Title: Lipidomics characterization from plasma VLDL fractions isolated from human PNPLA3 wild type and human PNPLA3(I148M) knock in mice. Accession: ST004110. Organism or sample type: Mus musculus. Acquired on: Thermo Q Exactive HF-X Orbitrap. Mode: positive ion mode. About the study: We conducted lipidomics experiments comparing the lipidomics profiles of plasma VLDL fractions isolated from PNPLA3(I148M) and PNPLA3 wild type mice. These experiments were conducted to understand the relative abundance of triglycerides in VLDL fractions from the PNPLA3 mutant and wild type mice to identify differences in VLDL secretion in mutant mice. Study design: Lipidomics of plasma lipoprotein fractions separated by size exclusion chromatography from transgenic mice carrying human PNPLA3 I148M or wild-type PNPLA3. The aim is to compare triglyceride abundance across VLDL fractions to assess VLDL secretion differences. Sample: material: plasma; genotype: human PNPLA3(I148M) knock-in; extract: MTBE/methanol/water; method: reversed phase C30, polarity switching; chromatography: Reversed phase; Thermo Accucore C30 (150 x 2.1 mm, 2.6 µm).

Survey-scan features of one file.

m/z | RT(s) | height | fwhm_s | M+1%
256.2019 | 1523 | 2.0e5 | 6 | -
391.2198 | 1523 | 1.9e5 | 4 | -
242.1725 | 1524 | 4.3e5 | 7 | -
368.2036 | 1524 | 4.1e5 | 7 | -
409.2309 | 1524 | 4.1e5 | 6 | -
236.1507 | 1524 | 4.0e5 | 12 | -
439.2413 | 1524 | 3.9e5 | 5 | -
247.1554 | 1524 | 3.8e5 | 10 | -
331.2237 | 1524 | 3.8e5 | 21 | -
381.2363 | 1524 | 3.7e5 | 7 | -
264.1817 | 1524 | 3.7e5 | 11 | -
352.2084 | 1524 | 3.7e5 | 10 | -
467.2357 | 1524 | 3.6e5 | 6 | -
267.1565 | 1524 | 3.5e5 | 20 | -
230.1864 | 1524 | 3.5e5 | 11 | -
240.1823 | 1524 | 3.4e5 | 25 | -
403.3181 | 1524 | 3.4e5 | 11 | -
322.1981 | 1524 | 3.3e5 | 8 | -
233.1398 | 1524 | 3.2e5 | 11 | -
319.1877 | 1524 | 3.2e5 | 12 | -
282.1923 | 1524 | 3.0e5 | 13 | -
281.2083 | 1524 | 2.9e5 | 18 | -
397.2309 | 1524 | 2.9e5 | 8 | -
363.2135 | 1524 | 2.9e5 | 6 | -
423.2091 | 1524 | 2.9e5 | 8 | -
250.1662 | 1524 | 2.9e5 | 15 | -
347.2186 | 1524 | 2.9e5 | 10 | -
263.1615 | 1524 | 2.8e5 | 12 | -
421.2307 | 1524 | 2.7e5 | 7 | -
370.1830 | 1524 | 2.7e5 | 7 | -
305.1971 | 1524 | 2.6e5 | 10 | -
303.1927 | 1524 | 2.5e5 | 11 | -
317.2083 | 1524 | 2.5e5 | 15 | -
437.2252 | 1524 | 2.5e5 | 7 | -
289.2385 | 1524 | 2.4e5 | 12 | -
384.1991 | 1524 | 2.4e5 | 4 | -
349.1979 | 1524 | 2.4e5 | 11 | -
366.1883 | 1524 | 2.4e5 | 5 | -
303.2541 | 1524 | 2.4e5 | 15 | -
377.2293 | 1524 | 2.4e5 | 9 | -
407.2151 | 1524 | 2.3e5 | 7 | -
459.2311 | 1524 | 2.3e5 | 4 | -
262.1660 | 1524 | 2.0e5 | 16 | -
224.7711 | 1524 | 2.0e5 | 17 | -
245.1071 | 1524 | 1.9e5 | 28 | -
383.2152 | 1524 | 1.8e5 | 7 | -
367.2204 | 1524 | 1.8e5 | 26 | -
222.1715 | 1524 | 1.8e5 | 25 | -
417.3336 | 1524 | 1.7e5 | 6 | -
237.2073 | 1525 | 3.8e5 | 9 | -
345.2397 | 1525 | 3.6e5 | 10 | -
273.0855 | 1525 | 3.5e5 | 6 | -
412.3184 | 1525 | 3.4e5 | 10 | -
333.2033 | 1525 | 3.4e5 | 10 | -
309.2396 | 1525 | 3.2e5 | 10 | -
349.2096 | 1525 | 3.0e5 | 7 | -
232.1204 | 1525 | 2.9e5 | 8 | -
250.1296 | 1525 | 2.9e5 | 13 | -
216.1457 | 1525 | 2.9e5 | 32 | -
201.1712 | 1525 | 2.8e5 | 17 | -
387.3231 | 1525 | 2.6e5 | 12 | -
334.1984 | 1525 | 2.5e5 | 6 | -
329.2061 | 1525 | 2.0e5 | 11 | -
291.1559 | 1526 | 4.1e5 | 13 | -
234.1348 | 1526 | 3.7e5 | 12 | -
266.1974 | 1526 | 3.6e5 | 18 | -
291.1926 | 1526 | 3.1e5 | 15 | -
251.1614 | 1526 | 3.0e5 | 21 | -
205.0749 | 1526 | 2.9e5 | 11 | -
320.1828 | 1526 | 2.8e5 | 6 | -
305.2447 | 1526 | 2.6e5 | 14 | -
299.2078 | 1526 | 2.6e5 | 12 | -
271.2127 | 1526 | 2.5e5 | 13 | -
268.2131 | 1526 | 2.2e5 | 9 | -
220.1557 | 1526 | 2.1e5 | 13 | -
289.2020 | 1526 | 2.1e5 | 16 | -
363.1542 | 1526 | 1.8e5 | 20 | -
269.0646 | 1526 | 1.7e5 | 12 | -
351.2501 | 1527 | 4.0e5 | 18 | -
289.1162 | 1527 | 3.3e5 | 20 | -
305.1719 | 1527 | 3.0e5 | 16 | -
247.1765 | 1527 | 1.8e5 | 13 | -
369.2610 | 1527 | 1.8e5 | 9 | -
242.1977 | 1527 | 4.2e5 | 11 | -
349.2709 | 1527 | 3.0e5 | 12 | -
233.1760 | 1527 | 2.6e5 | 14 | -
217.1659 | 1527 | 2.4e5 | 27 | -
339.2503 | 1527 | 2.4e5 | 18 | -
277.1770 | 1527 | 2.2e5 | 18 | -
355.2452 | 1527 | 2.0e5 | 19 | -
401.3024 | 1527 | 1.6e5 | 11 | -
311.2554 | 1527 | 1.5e5 | 8 | -
347.1939 | 1527 | 1.2e5 | 17 | -
292.1515 | 1528 | 4.2e5 | 13 | -
305.2083 | 1528 | 3.9e5 | 19 | -
325.2344 | 1528 | 2.8e5 | 22 | -
327.2138 | 1528 | 2.7e5 | 28 | -
321.1781 | 1528 | 2.6e5 | 10 | -
257.1972 | 1528 | 2.4e5 | 13 | -
384.2868 | 1528 | 2.4e5 | 8 | -
204.1595 | 1528 | 1.6e5 | 14 | -
284.1716 | 1528 | 1.5e5 | 12 | -
303.2290 | 1528 | 1.3e5 | 12 | -
213.0984 | 1529 | 1.6e5 | 16 | -
323.2554 | 1529 | 1.5e5 | 17 | -
241.1771 | 1529 | 1.4e5 | 19 | -
231.1816 | 1529 | 1.3e5 | 7 | -
273.1921 | 1530 | 2.6e5 | 22 | -
268.2213 | 1530 | 1.4e5 | 10 | -
208.1557 | 1530 | 1.3e5 | 28 | -
256.0868 | 1531 | 4.0e5 | 4 | -
573.9010 | 1531 | 3.8e5 | 6 | -
201.0085 | 1531 | 3.6e5 | 4 | -
378.9777 | 1531 | 3.3e5 | 7 | -
243.0194 | 1531 | 2.7e5 | 17 | -
360.1581 | 1531 | 2.1e5 | 12 | -
224.0118 | 1531 | 2.1e5 | 9 | -
349.1730 | 1531 | 1.3e5 | 13 | -
263.2230 | 1531 | 1.0e5 | 19 | -
435.2214 | 1532 | 1.5e5 | 10 | -
333.2146 | 1532 | 1.2e5 | 5 | -
362.2043 | 1532 | 1.0e5 | 10 | -
314.1525 | 1533 | 4.4e5 | 12 | -
275.1615 | 1533 | 4.3e5 | 26 | -
259.1875 | 1533 | 3.5e5 | 13 | -
316.1509 | 1533 | 2.8e5 | 13 | -
314.1931 | 1533 | 2.0e5 | 13 | -
230.1613 | 1533 | 1.8e5 | 20 | -
383.2516 | 1533 | 1.8e5 | 15 | -
296.1913 | 1533 | 1.4e5 | 18 | -
385.2308 | 1533 | 1.2e5 | 15 | -
351.1888 | 1533 | 1.2e5 | 12 | -
256.1600 | 1533 | 1.0e5 | 13 | -
272.1834 | 1534 | 1.6e5 | 13 | -
248.1352 | 1534 | 1.1e5 | 20 | -
291.2179 | 1534 | 2.6e5 | 30 | -
359.2153 | 1534 | 1.8e5 | 15 | -
277.1284 | 1534 | 1.3e5 | 17 | -
341.2045 | 1534 | 1.3e5 | 11 | -
254.2054 | 1534 | 1.1e5 | 15 | -
225.1841 | 1535 | 4.3e5 | 12 | -
225.1607 | 1535 | 3.3e5 | 8 | -
371.2153 | 1535 | 1.5e5 | 10 | -
220.9347 | 1535 | 1.3e5 | 53 | -
301.1980 | 1536 | 2.0e5 | 22 | -
205.0750 | 1536 | 1.6e5 | 15 | -
231.1569 | 1536 | 1.2e5 | 10 | -
306.1672 | 1536 | 1.1e5 | 19 | -
312.1778 | 1536 | 1.0e5 | 18 | -
326.1935 | 1536 | 1.0e5 | 6 | -
246.1695 | 1536 | 9.5e4 | 15 | -
214.1663 | 1537 | 1.6e5 | 18 | -
296.1830 | 1537 | 1.2e5 | 21 | -
259.1301 | 1537 | 1.0e5 | 14 | -
369.2361 | 1537 | 9.7e4 | 15 | -
285.2033 | 1538 | 2.1e5 | 26 | -
248.1617 | 1538 | 1.8e5 | 13 | -
274.1657 | 1538 | 1.6e5 | 18 | -
260.1834 | 1538 | 1.4e5 | 15 | -
223.1306 | 1538 | 1.4e5 | 17 | -
244.0858 | 1538 | 1.2e5 | 19 | -
261.1670 | 1538 | 1.2e5 | 14 | -
227.1974 | 1539 | 1.5e5 | 20 | -
308.1266 | 1539 | 9.8e4 | 13 | -
328.2089 | 1539 | 9.4e4 | 6 | -
248.1507 | 1540 | 3.5e5 | 23 | -
302.1933 | 1540 | 2.6e5 | 17 | -
204.0553 | 1540 | 1.2e5 | 16 | -
242.1613 | 1541 | 3.7e5 | 41 | -
242.0452 | 1541 | 9.4e4 | 29 | -
294.1672 | 1542 | 2.7e5 | 19 | -
573.9006 | 1542 | 2.4e5 | 4 | -
214.0500 | 1542 | 1.2e5 | 30 | -
247.0498 | 1543 | 1.7e5 | 28 | -
248.1058 | 1543 | 3.7e5 | 20 | -
220.0697 | 1543 | 2.5e5 | 20 | -
337.2095 | 1543 | 1.1e5 | 24 | -
284.1833 | 1543 | 9.8e4 | 11 | -
294.1111 | 1544 | 3.3e5 | 20 | -
399.2446 | 1544 | 2.0e5 | 13 | -
250.1038 | 1544 | 1.6e5 | 19 | -
225.0551 | 1544 | 1.1e5 | 27 | -
245.0810 | 1544 | 1.0e5 | 23 | -
252.2264 | 1545 | 1.7e5 | 23 | -
212.1140 | 1545 | 1.5e5 | 21 | -
201.0084 | 1545 | 1.1e5 | 15 | -
376.1642 | 1545 | 1.1e5 | 16 | -
351.1285 | 1546 | 2.4e5 | 24 | -
316.0017 | 1546 | 2.3e5 | 25 | -
296.1093 | 1546 | 1.7e5 | 20 | -
223.9886 | 1546 | 1.4e5 | 33 | -
353.1239 | 1546 | 1.0e5 | 24 | -
209.0429 | 1548 | 1.1e5 | 37 | -
227.0905 | 1549 | 3.9e5 | 24 | -
296.9707 | 1549 | 2.3e5 | 30 | -
226.0499 | 1550 | 1.0e5 | 37 | -
323.9316 | 1553 | 1.6e5 | 28 | -
225.0655 | 1564 | 1.9e5 | 49 | -
379.0139 | 1566 | 1.4e5 | 3 | -
417.1756 | 1579 | 2.1e5 | 47 | -
371.1699 | 1579 | 1.2e5 | 48 | -
